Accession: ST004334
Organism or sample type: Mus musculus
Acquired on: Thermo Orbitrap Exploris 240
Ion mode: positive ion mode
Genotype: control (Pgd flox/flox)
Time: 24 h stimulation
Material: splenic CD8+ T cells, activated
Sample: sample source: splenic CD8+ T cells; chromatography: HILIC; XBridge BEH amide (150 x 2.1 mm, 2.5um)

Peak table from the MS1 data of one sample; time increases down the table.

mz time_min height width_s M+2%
433.178 2.42 1.8e5 6 -
354.337 2.42 1.7e5 10 -
350.306 2.42 1.7e5 6 -
281.051 2.42 1.6e5 7 -
482.382 2.42 1.4e5 5 -
274.253 2.42 1.3e5 6 -
660.186 2.42 1.2e5 6 -
383.400 2.42 1.2e5 4 -
579.107 2.42 1.1e5 6 -
350.292 2.42 1.1e5 5 -
224.063 2.42 1.0e5 6 -
311.258 2.42 1.0e5 6 -
281.247 2.42 1.0e5 11 -
248.237 2.42 9.0e4 6 -
403.248 2.42 8.0e4 4 -
326.269 2.42 6.7e4 8 -
314.233 2.44 6.2e5 6 -
310.311 2.44 6.2e5 6 -
296.295 2.44 4.6e5 7 -
399.251 2.44 3.9e5 6 -
434.385 2.44 3.9e5 6 -
384.348 2.44 3.2e5 8 -
406.353 2.44 2.8e5 4 -
197.117 2.44 2.0e5 11 -
348.347 2.44 2.0e5 6 -
227.127 2.44 1.9e5 6 -
232.136 2.44 1.8e5 4 -
234.221 2.44 1.7e5 5 -
463.379 2.44 1.6e5 10 -
510.169 2.44 1.3e5 5 -
507.229 2.44 1.3e5 5 -
462.416 2.44 1.2e5 6 -
411.395 2.44 1.2e5 8 -
329.353 2.44 1.1e5 5 -
314.269 2.44 1.1e5 10 -
382.296 2.44 1.1e5 7 -
488.265 2.44 1.0e5 5 -
328.285 2.44 9.9e4 11 -
241.216 2.44 8.7e4 5 -
267.232 2.44 8.3e4 9 -
377.046 2.44 7.4e4 6 -
526.447 2.44 6.4e4 4 -
209.154 2.46 4.9e5 6 -
669.206 2.46 3.5e5 4 -
334.332 2.46 2.8e5 6 -
255.195 2.46 2.0e5 6 -
505.088 2.46 1.6e5 7 -
127.112 2.46 1.5e5 17 -
506.442 2.46 1.5e5 6 -
246.221 2.46 1.4e5 8 -
272.258 2.46 1.4e5 6 -
280.263 2.46 1.2e5 15 -
429.089 2.46 1.1e5 5 -
326.306 2.46 1.1e5 8 -
518.494 2.46 1.1e5 6 -
291.116 2.46 1.1e5 6 -
458.255 2.46 1.1e5 6 -
389.326 2.46 1.1e5 5 -
283.227 2.46 1.1e5 7 -
461.384 2.46 1.0e5 4 -
300.253 2.46 9.9e4 10 -
444.275 2.46 9.3e4 6 -
295.227 2.46 8.0e4 10 -
308.168 2.46 6.5e4 5 -
191.179 2.46 6.4e4 5 -
478.411 2.47 5.4e5 9 -
392.374 2.47 5.0e5 8 -
238.253 2.47 4.2e5 5 -
433.353 2.47 3.9e5 5 -
258.221 2.47 3.2e5 7 -
268.263 2.47 2.0e5 9 -
251.164 2.47 2.0e5 13 -
213.184 2.47 1.9e5 6 -
312.290 2.47 1.9e5 7 -
550.469 2.47 1.2e5 6 -
245.128 2.47 1.1e5 6 -
182.154 2.47 1.1e5 4 -
347.316 2.47 8.8e4 7 -
494.231 2.47 8.3e4 5 -
520.510 2.47 8.3e4 6 -
228.232 2.47 7.8e4 4 -
578.523 2.47 6.8e4 6 -
415.037 2.47 6.0e4 4 -
312.254 2.47 4.2e4 4 -
391.342 2.49 6.2e5 5 -
330.228 2.49 6.2e5 7 -
522.437 2.49 5.4e5 9 -
256.263 2.49 4.5e5 6 -
123.080 2.49 4.1e5 13 -
282.279 2.49 3.4e5 8 -
242.247 2.49 2.1e5 6 -
352.321 2.49 1.8e5 6 -
123.117 2.49 1.7e5 9 -
333.300 2.49 1.7e5 8 -
320.316 2.49 1.6e5 8 -
237.148 2.49 1.6e5 14 -
484.191 2.49 1.1e5 4 -
121.101 2.49 1.1e5 14 -
199.169 2.49 1.0e5 16 -
275.258 2.49 9.3e4 7 -
